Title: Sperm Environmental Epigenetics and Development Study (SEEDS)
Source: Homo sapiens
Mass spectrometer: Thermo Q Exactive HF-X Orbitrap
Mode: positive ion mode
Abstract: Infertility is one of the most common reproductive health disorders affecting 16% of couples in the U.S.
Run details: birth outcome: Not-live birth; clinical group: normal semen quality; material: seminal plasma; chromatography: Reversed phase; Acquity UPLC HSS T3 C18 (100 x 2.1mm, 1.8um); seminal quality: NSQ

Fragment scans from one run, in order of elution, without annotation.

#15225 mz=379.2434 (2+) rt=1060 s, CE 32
strong (>30%): 184.0725
medium (5-30%): 347.1660 350.4086 363.2380 80.9480 256.0040 86.0965 264.2697 120.9957 370.7350

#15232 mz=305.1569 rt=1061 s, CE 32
strong (>30%): 305.1582 220.8841 218.8681 202.8735
medium (5-30%): 290.9633 201.8658 219.8747 67.9350 203.8802 234.9003

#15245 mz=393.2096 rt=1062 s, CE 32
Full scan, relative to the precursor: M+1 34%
strong (>30%): 393.2068
weak (<5%): 80.9478 363.3305 270.2733 149.0610

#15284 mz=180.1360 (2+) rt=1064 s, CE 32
strong (>30%): 145.9667 163.9771 127.9563 133.9775
medium (5-30%): 151.9878 83.9300 149.0232 120.9797 159.9826 163.0387

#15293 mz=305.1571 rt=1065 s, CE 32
strong (>30%): 305.1577 220.8839 218.8679 202.8733
medium (5-30%): 201.8655 219.8745 290.9626 67.9350 203.8795 234.8992

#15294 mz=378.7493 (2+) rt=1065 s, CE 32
strong (>30%): 97.0284 349.9071 85.0285 264.2714 350.4097 57.0701 177.9665 350.1637 236.9896 145.0499

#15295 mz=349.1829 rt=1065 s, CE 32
strong (>30%): 349.1826
medium (5-30%): 320.9586 272.9784
weak (<5%): 302.9478 200.8767 218.8889 216.8733 139.0156 199.8700 232.9054

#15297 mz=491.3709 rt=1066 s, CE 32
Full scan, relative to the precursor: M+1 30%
strong (>30%): 491.3724
medium (5-30%): 252.2693
weak (<5%): 253.2731 80.9478 396.3576 82.9443 391.3255 158.0746

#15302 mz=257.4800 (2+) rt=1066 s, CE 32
strong (>30%): 210.9723 180.9621 196.9560 202.8866 194.9769 80.9478 125.0265 217.8828 218.8827
medium (5-30%): 224.9896

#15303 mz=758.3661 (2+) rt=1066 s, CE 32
strong (>30%): 184.0734 598.8947 400.2189 399.2167 596.8983 599.8939
medium (5-30%): 439.9099 341.2031 613.9005 412.2202

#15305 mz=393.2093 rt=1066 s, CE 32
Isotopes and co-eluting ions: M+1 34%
strong (>30%): 393.2060
weak (<5%): 80.9476 184.0741 270.2806 70.9198

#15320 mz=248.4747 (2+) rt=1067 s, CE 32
strong (>30%): 227.4509 159.0657 188.0232 147.9910 234.0306 227.9522 236.4580 146.9739
medium (5-30%): 220.4459 233.1557

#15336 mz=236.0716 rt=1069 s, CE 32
strong (>30%): 107.9616 174.0060 125.9712 176.0228
medium (5-30%): 83.9299 51.9405 207.9676 108.9596 130.9442 106.9640

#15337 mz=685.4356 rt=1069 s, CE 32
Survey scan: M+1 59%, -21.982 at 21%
strong (>30%): 685.4337
medium (5-30%): 184.0710
weak (<5%): 80.9479 264.2695 670.3873 265.2698 105.0697 262.8653 159.1095 303.0594

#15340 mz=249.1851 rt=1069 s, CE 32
strong (>30%): 249.1863
medium (5-30%): 233.1537
weak (<5%): 147.9907 189.0060 146.9741 227.9517 115.0744 163.0407 161.0968 209.8781

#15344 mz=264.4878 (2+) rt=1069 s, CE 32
strong (>30%): 227.4515 236.4563 234.4592 227.9509
medium (5-30%): 220.4436 146.9734 243.4665 289.9192 234.9614 236.9532

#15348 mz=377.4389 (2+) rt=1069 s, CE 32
strong (>30%): 349.4072 349.9079 340.4001
medium (5-30%): 278.9423 296.9536 316.9568 358.4135 302.7963 346.9230 328.3957

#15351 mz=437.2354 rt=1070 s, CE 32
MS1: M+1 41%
strong (>30%): 437.2349
weak (<5%): 184.0748 104.1083 210.5742 61.7469 57.1551 124.3593

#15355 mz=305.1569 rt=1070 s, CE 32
strong (>30%): 305.1577 220.8839 218.8680 202.8732
medium (5-30%): 219.8752 290.9624 201.8657 67.9350 203.8795 234.8995

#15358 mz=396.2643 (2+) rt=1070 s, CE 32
strong (>30%): 184.0735 371.7451
medium (5-30%): 371.2461 293.1519 370.7441 86.0965 294.1594 380.7500 259.0016 300.1595

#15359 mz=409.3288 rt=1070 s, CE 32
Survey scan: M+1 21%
strong (>30%): 409.3301
weak (<5%): 184.0730 370.2448 180.0470 216.0101

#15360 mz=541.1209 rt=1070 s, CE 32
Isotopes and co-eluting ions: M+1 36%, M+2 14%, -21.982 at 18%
strong (>30%): 541.1207
weak (<5%): 60.1212 60.1273 334.5244

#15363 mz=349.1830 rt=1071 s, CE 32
strong (>30%): 349.1829
medium (5-30%): 320.9569 302.9478
weak (<5%): 200.8800 218.8889 216.8729 272.9814 139.0159 245.9266 165.1922

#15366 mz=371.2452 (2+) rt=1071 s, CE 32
strong (>30%): 184.0734
medium (5-30%): 293.1518 322.9524 304.9407 362.2586 86.0963 202.8735 310.9314 311.2948 264.2679

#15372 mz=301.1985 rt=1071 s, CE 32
strong (>30%): 184.0730 200.8915 217.8914 201.8953 273.9049
medium (5-30%): 86.0962 229.8782 141.0902 214.9064 243.8938

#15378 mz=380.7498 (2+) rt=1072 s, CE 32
strong (>30%): 184.0739
medium (5-30%): 371.7484 293.1528 371.2465 259.0001 372.2465 86.0963 380.7497 264.2685 93.0709

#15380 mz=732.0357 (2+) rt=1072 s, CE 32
strong (>30%): 184.0734 732.0352
medium (5-30%): 521.2649 522.2647 104.1070 520.5091 472.2844 264.2682 471.7845 502.4982

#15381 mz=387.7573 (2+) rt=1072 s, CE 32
strong (>30%): 184.0735 371.7459
medium (5-30%): 371.2487 293.1517 86.0964 372.2467 294.1559 259.0011 293.6529 370.7365

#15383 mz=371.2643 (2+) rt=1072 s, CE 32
strong (>30%): 184.0734
medium (5-30%): 371.2589 304.9416 293.1517 362.2609 86.0964 322.9511 202.8721 264.2681 124.9998

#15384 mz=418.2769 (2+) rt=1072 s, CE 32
strong (>30%): 184.0734 371.7442
medium (5-30%): 371.2461 372.2442 294.1563 370.7458 293.1528 380.7532 86.0964 380.2530
